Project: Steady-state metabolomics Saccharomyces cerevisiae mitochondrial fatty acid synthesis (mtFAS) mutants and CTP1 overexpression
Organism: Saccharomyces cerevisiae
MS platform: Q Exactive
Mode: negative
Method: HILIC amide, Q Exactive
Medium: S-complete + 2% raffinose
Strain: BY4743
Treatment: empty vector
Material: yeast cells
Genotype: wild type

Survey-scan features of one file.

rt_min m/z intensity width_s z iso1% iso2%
1.30 253.121 2.1e6 11 - - -
1.30 291.111 2.1e6 4 - - -
1.30 317.127 1.8e6 7 - - -
1.30 280.095 1.6e6 8 - - -
1.30 330.122 1.5e6 3 - - -
1.30 277.096 1.4e6 5 - - -
1.30 114.010 2.2e6 6 - - -
1.30 218.105 2.1e6 14 - - -
1.30 293.127 1.9e6 5 - - -
1.30 165.042 1.4e6 10 - - -
1.31 196.886 5.5e6 2 - - -
1.31 188.094 4.8e6 15 - - -
1.31 136.892 3.7e6 3 - - -
1.31 179.883 3.5e6 2 - - -
1.31 194.928 1.9e6 6 - - -
1.31 226.085 1.8e6 9 - - -
1.31 281.116 1.5e6 8 - - -
1.31 265.084 1.4e6 11 - - -
1.31 200.094 9.0e6 15 1 13 -
1.31 212.094 7.2e6 15 - - -
1.31 85.004 4.5e6 12 - - -
1.31 214.110 2.7e6 12 - - -
1.31 279.111 2.5e6 7 - - -
1.31 241.121 2.4e6 13 - - -
1.31 187.099 2.1e6 17 - - -
1.31 149.084 1.9e6 11 - - -
1.31 219.089 1.5e6 6 - - -
1.31 186.086 1.4e6 7 - - -
1.32 197.047 1.6e6 9 - - -
1.32 110.073 1.6e6 13 - - -
1.32 82.030 5.9e6 2 - - -
1.32 216.089 5.5e6 15 1 14 -
1.32 135.057 4.0e6 20 - - -
1.32 278.116 3.0e6 6 - - -
1.32 108.040 2.6e6 9 - - -
1.32 203.058 2.2e6 14 - - -
1.32 106.046 2.0e6 3 - - -
1.32 156.032 2.0e6 7 - - -
1.32 268.095 1.8e6 8 - - -
1.32 190.062 1.8e6 11 - - -
